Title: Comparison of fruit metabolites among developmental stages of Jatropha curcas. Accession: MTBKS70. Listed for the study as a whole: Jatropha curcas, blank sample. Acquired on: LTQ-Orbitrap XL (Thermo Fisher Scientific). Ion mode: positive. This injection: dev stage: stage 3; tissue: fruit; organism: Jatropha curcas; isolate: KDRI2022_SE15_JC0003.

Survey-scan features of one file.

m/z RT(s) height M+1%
371.604 380 5.6e4 -
235.093 380 5.4e4 -
193.071 382 1.6e5 -
727.209 382 1.4e5 -
461.151 382 1.3e5 -
452.129 382 1.1e5 28
228.108 382 9.1e4 -
712.200 382 8.2e4 -
889.263 382 5.4e4 -
402.161 382 5.1e4 -
118.086 383 3.4e5 -
783.218 383 1.5e5 -
277.090 383 1.0e5 -
614.251 383 9.5e4 -
525.166 383 7.9e4 -
360.143 383 6.1e4 -
696.727 383 5.5e4 -
358.171 383 5.5e4 -
867.283 383 5.3e4 90
488.198 383 5.0e4 -
546.203 383 4.1e4 -
476.198 385 3.8e5 17
300.165 385 3.0e5 -
1065.313 385 2.2e5 38
127.050 385 2.2e5 -
864.320 385 1.6e5 40
471.182 385 1.3e5 -
103.039 385 9.1e4 -
524.190 385 9.1e4 -
223.093 385 5.5e4 -
543.133 387 4.5e5 22
649.219 387 4.5e5 -
363.069 387 2.1e5 -
847.294 387 1.3e5 38
446.187 387 1.2e5 -
1026.373 387 1.2e5 -
360.158 387 1.1e5 -
374.166 387 9.9e4 -
525.122 387 9.5e4 -
1198.416 387 7.8e4 87
666.246 387 5.7e4 -
1047.302 387 5.3e4 -
241.103 387 4.7e4 -
1189.411 387 4.6e4 55
730.298 387 4.2e4 -
361.134 389 3.7e5 13
504.193 389 2.3e5 17
251.076 389 2.3e5 -
1369.473 389 1.4e5 61
527.159 389 9.3e4 -
1206.437 389 8.6e4 44
276.119 389 7.5e4 -
1117.389 389 7.5e4 104
386.166 389 7.5e4 -
685.259 389 6.3e4 -
277.092 389 6.3e4 -
269.087 389 5.7e4 -
235.129 389 5.6e4 -
1027.858 389 5.1e4 -
200.092 389 4.5e4 -
867.239 389 4.0e4 -
286.113 389 3.9e4 -
516.193 389 3.9e4 -
523.187 390 4.0e5 -
1027.357 390 2.6e5 42
1386.501 390 2.3e5 55
1407.431 390 7.7e4 71
696.225 390 5.3e4 -
1039.838 390 4.1e4 -
1206.928 390 3.8e4 98
490.213 392 3.0e5 -
875.272 392 1.3e5 -
1046.331 392 6.8e4 67
354.108 392 6.8e4 -
883.258 392 5.9e4 -
875.774 392 5.7e4 -
525.668 392 4.3e4 -
219.538 392 4.0e4 -
146.053 394 3.4e5 -
707.222 394 2.7e5 24
367.082 394 2.3e5 -
709.198 394 2.2e5 -
362.097 394 1.4e5 -
533.155 394 1.4e5 46
704.214 394 1.2e5 75
162.076 394 1.2e5 -
457.077 394 8.2e4 -
281.071 394 7.9e4 -
1051.315 394 7.9e4 -
503.208 394 6.6e4 -
1049.339 394 6.3e4 -
712.701 394 4.9e4 -
370.083 394 4.3e4 -
981.474 396 1.7e5 73
547.235 396 1.3e5 -
340.124 396 8.6e4 -
366.109 396 8.6e4 -
541.141 396 7.9e4 44
666.176 396 7.2e4 -
207.061 396 6.0e4 -
219.098 396 4.8e4 -
199.236 396 4.3e4 -
222.097 398 4.4e5 8
187.108 398 4.3e5 -
332.155 398 3.6e5 -
147.022 398 3.3e5 -
353.085 398 3.1e5 -
657.245 398 2.5e5 -
135.065 398 2.2e5 -
1112.270 398 1.2e5 48
610.219 398 8.5e4 -
474.124 398 8.2e4 -
477.181 398 6.8e4 -
377.102 398 5.9e4 -
1152.533 398 4.0e4 93
270.118 400 4.3e5 9
190.119 400 1.7e5 -
739.209 400 1.3e5 30
355.124 400 1.2e5 -
559.145 400 1.2e5 -
677.180 400 9.8e4 -
383.102 400 9.6e4 -
441.100 400 7.1e4 -
236.113 400 5.1e4 -
901.262 400 4.6e4 -
137.081 402 3.9e5 -
147.065 402 3.8e5 -
601.156 402 3.7e5 -
589.156 402 2.8e5 19
385.134 402 2.6e5 -
615.135 402 2.5e5 21
231.027 402 2.4e5 -
499.088 402 2.3e5 -
157.050 402 1.9e5 -
751.209 402 1.9e5 -
171.077 402 1.9e5 -
202.108 402 1.9e5 -
215.053 402 1.6e5 -
132.077 402 1.3e5 -
238.092 402 1.3e5 -
119.070 402 1.2e5 -
249.108 402 1.1e5 -
253.128 402 9.5e4 -
409.092 402 9.2e4 -
291.048 402 8.8e4 -
165.076 402 8.8e4 -
765.188 402 8.8e4 -
171.029 402 8.6e4 -
649.141 402 7.6e4 -
324.071 402 7.2e4 -
235.175 402 4.2e4 -
304.061 402 4.2e4 -
412.565 402 4.0e4 -
167.092 404 1.7e5 -
149.081 404 1.2e5 -
134.045 404 1.1e5 -
513.067 404 8.7e4 -
487.088 404 8.1e4 -
302.076 404 8.0e4 -
316.082 404 7.5e4 -
131.070 404 7.3e4 -
263.034 404 5.4e4 -
724.025 404 5.4e4 -
417.098 404 4.9e4 -
348.051 404 4.2e4 -
146.045 406 3.8e5 -
397.092 406 3.8e5 12
603.135 406 1.6e5 23
415.092 406 1.3e5 -
143.034 406 1.2e5 -
423.072 406 1.1e5 -
318.071 406 1.1e5 -
629.115 406 8.3e4 -
161.045 406 8.2e4 -
340.066 406 8.0e4 -
306.049 406 7.3e4 -
577.156 406 5.7e4 -
353.030 406 4.7e4 -
206.044 406 4.6e4 -
483.129 406 4.0e4 -
216.123 406 4.0e4 -
753.188 406 4.0e4 -
334.066 408 1.5e5 -
471.096 408 1.1e5 -
267.108 408 1.1e5 -
425.177 408 8.7e4 -
393.097 408 7.9e4 26
1027.383 408 6.4e4 -
326.077 408 5.4e4 -
351.092 408 4.3e4 -
348.072 408 4.1e4 -
571.235 409 2.7e5 27
429.082 409 1.9e5 11
218.102 409 1.7e5 -
746.329 409 1.5e5 31
356.061 409 1.1e5 -
445.193 409 7.6e4 -
591.135 409 7.2e4 -
725.236 409 7.0e4 -
455.061 409 6.9e4 -
